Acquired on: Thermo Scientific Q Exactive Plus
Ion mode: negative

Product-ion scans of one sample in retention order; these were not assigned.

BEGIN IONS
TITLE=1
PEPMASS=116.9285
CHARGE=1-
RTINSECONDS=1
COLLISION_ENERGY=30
50.1997 29
50.3719 28
69.0391 100
70.5942 29
75.2904 31
78.9829 30
83.2240 33
87.4460 30
93.9792 34
97.4378 45
109.8069 31
END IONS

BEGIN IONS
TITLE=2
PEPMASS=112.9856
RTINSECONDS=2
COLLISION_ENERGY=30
52.1552 43
68.9497 100
68.9535 94
97.4399 92
END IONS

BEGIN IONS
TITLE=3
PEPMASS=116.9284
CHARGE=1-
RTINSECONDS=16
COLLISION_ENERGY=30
50.8039 44
64.9217 49
69.0387 100
69.0420 68
92.8539 46
END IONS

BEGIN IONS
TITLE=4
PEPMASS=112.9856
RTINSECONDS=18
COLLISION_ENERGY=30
55.0402 71
62.9034 67
63.0205 72
64.0711 81
64.9947 70
67.9544 100
69.0844 83
72.9277 79
73.0775 71
77.9337 75
86.9104 66
88.0308 66
88.8735 72
100.0537 80
101.9106 73
END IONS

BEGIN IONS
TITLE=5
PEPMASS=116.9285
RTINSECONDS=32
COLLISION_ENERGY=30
71.7622 91
82.7380 88
84.8937 86
93.4851 87
105.9911 100
113.1192 88
END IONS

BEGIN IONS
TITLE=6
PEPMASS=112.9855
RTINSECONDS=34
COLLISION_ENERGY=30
58.1468 35
69.5139 100
97.4407 53
98.4379 36
101.3906 35
END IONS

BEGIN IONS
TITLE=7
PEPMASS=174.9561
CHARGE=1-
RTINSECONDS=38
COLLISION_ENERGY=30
118.9660 22
146.9610 100
174.9559 9
END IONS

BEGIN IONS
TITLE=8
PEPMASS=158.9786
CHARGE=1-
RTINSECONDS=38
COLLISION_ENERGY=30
102.9885 45
130.9834 100
131.9843 7
158.9783 4
END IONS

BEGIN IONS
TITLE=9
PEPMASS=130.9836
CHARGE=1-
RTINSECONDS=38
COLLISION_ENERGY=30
71.0448 38
102.9884 100
122.0158 35
END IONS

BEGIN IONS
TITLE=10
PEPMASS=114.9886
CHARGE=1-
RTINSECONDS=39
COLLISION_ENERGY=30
62.0179 16
67.8652 39
67.8691 100
76.9293 19
81.6501 19
97.4392 79
112.2164 16
END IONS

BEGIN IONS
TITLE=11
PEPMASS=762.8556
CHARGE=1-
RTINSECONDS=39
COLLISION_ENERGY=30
102.9886 3
130.9834 26
131.9845 4
132.9812 3
146.9611 13
158.9783 61
159.9796 9
160.9752 9
174.9558 100
272.9580 20
273.9598 9
274.9568 15
288.9363 56
289.9365 10
290.9337 14
304.9137 31
402.9170 9
403.9165 4
404.9165 7
418.8938 12
419.8963 4
420.8911 4
516.8962 5
518.8987 9
532.8774 8
533.8752 4
534.8718 8
648.8529 12
END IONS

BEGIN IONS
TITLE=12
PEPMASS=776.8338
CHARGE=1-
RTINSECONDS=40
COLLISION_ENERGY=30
130.9833 15
146.9610 15
158.9783 32
174.9558 100
272.9586 12
288.9363 42
289.9378 4
304.9137 47
402.9169 6
418.8943 15
434.8703 8
532.8744 13
548.8524 11
662.8322 19
776.8287 6
END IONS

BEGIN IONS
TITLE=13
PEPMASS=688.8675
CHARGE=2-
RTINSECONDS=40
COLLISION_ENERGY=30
97.4363 7
97.4421 8
130.9835 32
131.9846 5
146.9613 19
158.9784 100
159.9796 14
160.9758 7
174.9558 79
272.9585 53
273.9601 22
274.9577 14
288.9359 81
288.9647 6
289.9380 10
290.9342 6
304.9141 37
386.9365 6
387.9406 4
402.9167 20
403.9162 5
404.9162 6
418.8940 12
516.8987 5
532.8765 9
760.8452 4
876.8538 6
989.8354 5
END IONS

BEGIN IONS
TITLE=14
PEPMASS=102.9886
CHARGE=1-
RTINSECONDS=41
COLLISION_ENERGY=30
61.9626 15
71.8295 18
77.1551 13
85.3578 15
97.4383 100
END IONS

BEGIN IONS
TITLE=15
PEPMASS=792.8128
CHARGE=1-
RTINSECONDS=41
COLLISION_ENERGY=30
130.9833 6
146.9611 16
158.9783 15
174.9559 100
272.9587 3
288.9364 23
304.9139 65
418.8938 9
434.8716 15
532.8737 4
548.8523 17
564.8312 5
662.8311 4
678.8097 19
792.8120 5
END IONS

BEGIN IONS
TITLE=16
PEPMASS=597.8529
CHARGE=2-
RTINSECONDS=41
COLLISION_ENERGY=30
88.9881 4
97.4389 5
129.8239 4
130.9833 22
146.9612 22
158.9785 60
173.0819 4
174.9559 100
254.6237 5
271.9098 5
272.9582 36
286.4070 4
288.9365 63
289.9385 11
304.9134 75
402.9152 17
403.9224 5
418.8951 22
434.8718 24
532.8718 7
548.8506 12
563.2712 5
564.8288 7
662.8312 5
678.8083 9
792.8132 12
808.7928 12
922.8094 6
END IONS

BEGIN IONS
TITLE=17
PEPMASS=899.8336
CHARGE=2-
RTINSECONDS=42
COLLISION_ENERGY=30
130.9828 27
146.9606 23
157.6232 6
158.9787 63
160.9762 6
174.9561 100
175.3969 5
217.1684 6
272.9589 52
273.9603 15
274.9558 15
288.9370 70
289.9376 9
290.9340 9
304.9143 65
402.9167 11
404.9215 7
418.8952 16
434.8737 22
564.8287 9
596.2100 7
772.1014 9
824.7968 7
824.9583 26
954.7381 7
1091.8276 6
1526.6798 9
END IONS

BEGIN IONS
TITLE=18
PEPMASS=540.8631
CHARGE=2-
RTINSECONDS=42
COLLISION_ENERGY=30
97.4363 37
97.4430 31
130.9838 49
158.9782 100
174.9563 30
182.9462 15
288.9360 14
426.8830 11
595.2921 13
919.6379 13
END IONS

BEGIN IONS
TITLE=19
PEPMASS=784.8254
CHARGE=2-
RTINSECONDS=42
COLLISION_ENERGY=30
127.1111 12
130.9832 26
146.9606 31
152.5532 17
158.9774 46
174.9564 100
248.2791 15
272.9586 42
288.9353 46
304.9140 42
322.3304 15
335.6396 15
369.5340 16
796.8973 16
1129.7412 17
END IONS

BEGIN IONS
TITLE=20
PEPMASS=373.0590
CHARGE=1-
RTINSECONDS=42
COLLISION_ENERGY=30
102.9885 6
130.9834 61
145.0981 3
157.9943 5
158.9783 100
159.9795 3
214.0571 3
231.0835 17
259.0781 29
373.0586 32
END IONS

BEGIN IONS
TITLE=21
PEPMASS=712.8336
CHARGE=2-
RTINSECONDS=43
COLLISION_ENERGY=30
129.0149 27
141.5530 31
145.0983 100
186.7996 30
192.6734 29
222.0376 98
238.0146 42
258.3576 24
275.0554 40
280.1216 28
301.7888 28
322.1369 54
331.3989 26
351.9977 36
452.0947 55
453.0972 33
454.1723 49
458.9150 25
459.2827 28
547.8352 27
578.2107 31
622.2562 43
623.2291 50
666.1721 63
772.5849 45
END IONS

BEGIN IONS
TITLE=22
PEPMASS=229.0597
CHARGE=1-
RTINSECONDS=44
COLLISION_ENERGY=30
145.0981 100
END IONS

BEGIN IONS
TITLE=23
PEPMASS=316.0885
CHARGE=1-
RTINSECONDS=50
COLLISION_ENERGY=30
61.9883 100
111.0200 3
128.0352 7
146.0456 5
END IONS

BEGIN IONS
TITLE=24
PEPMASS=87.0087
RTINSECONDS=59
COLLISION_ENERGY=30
59.0138 2
70.0835 3
80.9458 2
87.0086 100
END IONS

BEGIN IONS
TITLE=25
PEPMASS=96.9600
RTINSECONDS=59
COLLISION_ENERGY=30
78.9589 9
79.9573 4
96.9599 100
END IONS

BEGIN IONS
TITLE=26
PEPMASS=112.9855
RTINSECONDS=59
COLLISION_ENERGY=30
53.0624 71
61.2136 63
64.4327 58
65.5020 57
65.9053 60
70.4020 66
70.4702 100
82.8477 64
END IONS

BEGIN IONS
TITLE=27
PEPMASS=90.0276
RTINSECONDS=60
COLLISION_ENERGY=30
52.4873 3
55.6028 3
69.7711 4
74.7318 3
78.5334 3
90.0277 100
END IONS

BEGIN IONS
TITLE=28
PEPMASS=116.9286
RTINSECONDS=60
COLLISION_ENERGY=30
86.5810 100
END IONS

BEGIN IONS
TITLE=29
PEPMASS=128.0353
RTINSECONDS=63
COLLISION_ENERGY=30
101.4367 100
END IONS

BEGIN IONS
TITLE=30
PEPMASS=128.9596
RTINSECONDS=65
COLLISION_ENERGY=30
70.6229 88
91.3125 82
94.8276 88
122.4457 100
123.2716 87
126.1619 92
END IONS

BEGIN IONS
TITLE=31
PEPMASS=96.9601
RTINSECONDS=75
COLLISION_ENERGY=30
78.9590 37
79.9573 3
96.9600 100
END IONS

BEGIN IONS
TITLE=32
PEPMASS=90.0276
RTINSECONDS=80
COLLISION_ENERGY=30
70.4090 2
72.0170 3
74.6082 2
90.0277 100
END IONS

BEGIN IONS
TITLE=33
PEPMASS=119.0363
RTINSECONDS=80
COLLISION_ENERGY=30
75.2114 94
79.0489 100
99.2864 99
END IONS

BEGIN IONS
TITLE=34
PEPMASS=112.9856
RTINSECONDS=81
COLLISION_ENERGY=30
59.5264 80
60.4956 94
70.2193 92
79.6445 89
82.3736 78
97.4379 99
106.8506 100
107.6294 91
END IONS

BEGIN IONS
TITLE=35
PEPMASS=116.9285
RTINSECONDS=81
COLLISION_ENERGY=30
56.0964 100
57.9233 84
64.9593 89
102.9207 98
103.2864 88
113.5865 96
END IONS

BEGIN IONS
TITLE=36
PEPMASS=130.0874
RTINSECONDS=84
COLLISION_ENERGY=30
96.7587 100
END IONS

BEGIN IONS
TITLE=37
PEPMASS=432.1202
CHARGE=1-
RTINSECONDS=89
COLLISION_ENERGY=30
70.0314 5
78.0681 5
80.9733 5
95.0974 7
103.9201 35
104.9277 13
116.0716 6
150.1690 5
150.1885 5
158.9390 8
161.9620 49
179.9364 5
203.9357 7
215.9342 6
231.9262 6
257.0349 48
301.0250 100
353.8912 5
END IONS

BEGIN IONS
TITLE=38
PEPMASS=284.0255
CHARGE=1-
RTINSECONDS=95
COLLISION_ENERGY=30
98.9566 26
114.9517 19
142.9464 32
210.0261 8
228.0355 19
238.0206 4
256.0303 100
257.0309 3
284.0263 4
END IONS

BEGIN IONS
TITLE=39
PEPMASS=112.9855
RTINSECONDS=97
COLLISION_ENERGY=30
53.9224 71
55.9904 83
59.0439 75
64.0708 79
68.0489 76
70.0971 81
72.9498 79
88.1087 82
88.9487 86
98.9137 100
102.9157 93
105.1136 78
108.9193 73
END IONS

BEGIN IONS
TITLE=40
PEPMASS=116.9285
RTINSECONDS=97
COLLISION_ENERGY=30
53.9167 48
55.5033 42
61.6563 39
69.2842 100
70.2669 44
96.4673 53
97.4408 80
108.8505 46
END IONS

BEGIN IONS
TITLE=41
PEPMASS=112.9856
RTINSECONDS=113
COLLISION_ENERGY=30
65.3994 100
67.0734 94
79.7694 92
END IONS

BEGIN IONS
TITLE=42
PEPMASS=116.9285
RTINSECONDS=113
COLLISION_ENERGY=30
63.6519 23
63.7305 20
67.9658 46
67.9698 100
97.4425 38
106.9833 20
END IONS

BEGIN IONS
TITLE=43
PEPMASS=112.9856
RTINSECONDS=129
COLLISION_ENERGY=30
50.0036 45
61.6354 56
69.8313 45
69.9660 100
97.4405 81
END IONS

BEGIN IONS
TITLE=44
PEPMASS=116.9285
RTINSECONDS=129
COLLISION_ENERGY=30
59.7066 88
62.4993 78
62.5091 100
65.4065 80
70.6201 88
85.0786 79
86.5808 89
94.2892 84
108.4004 86
END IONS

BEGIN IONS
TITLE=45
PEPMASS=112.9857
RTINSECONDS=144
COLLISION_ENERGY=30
81.9617 86
97.4410 100
104.3036 72
END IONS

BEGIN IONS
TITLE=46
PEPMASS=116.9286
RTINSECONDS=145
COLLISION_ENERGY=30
59.1474 73
70.4420 78
75.5295 83
80.1387 87
80.6983 71
97.4408 100
END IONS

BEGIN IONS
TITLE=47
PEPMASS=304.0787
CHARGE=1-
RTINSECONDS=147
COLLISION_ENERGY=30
61.9884 100
198.1779 3
END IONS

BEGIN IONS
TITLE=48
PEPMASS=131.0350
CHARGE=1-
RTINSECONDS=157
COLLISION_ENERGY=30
81.0259 100
END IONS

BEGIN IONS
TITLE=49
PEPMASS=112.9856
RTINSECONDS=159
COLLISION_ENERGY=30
50.8693 78
85.3814 100
86.6446 79
93.4494 94
97.5845 74
99.2922 82
103.2347 81
107.7889 92
109.6849 85
END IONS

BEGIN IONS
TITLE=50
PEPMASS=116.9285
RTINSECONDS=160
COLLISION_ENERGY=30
51.9188 74
55.0112 84
57.9137 94
62.9519 98
64.8894 89
67.0966 100
68.9351 84
72.0710 99
82.0145 79
84.0177 97
84.9209 82
87.8767 86
111.0960 75
END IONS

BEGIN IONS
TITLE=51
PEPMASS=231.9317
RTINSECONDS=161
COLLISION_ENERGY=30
69.0464 4
72.0090 3
99.9260 12
106.9807 5
115.9206 9
116.9285 4
124.0404 14
147.0452 24
164.0718 100
175.9418 9
186.9339 3
187.9421 10
END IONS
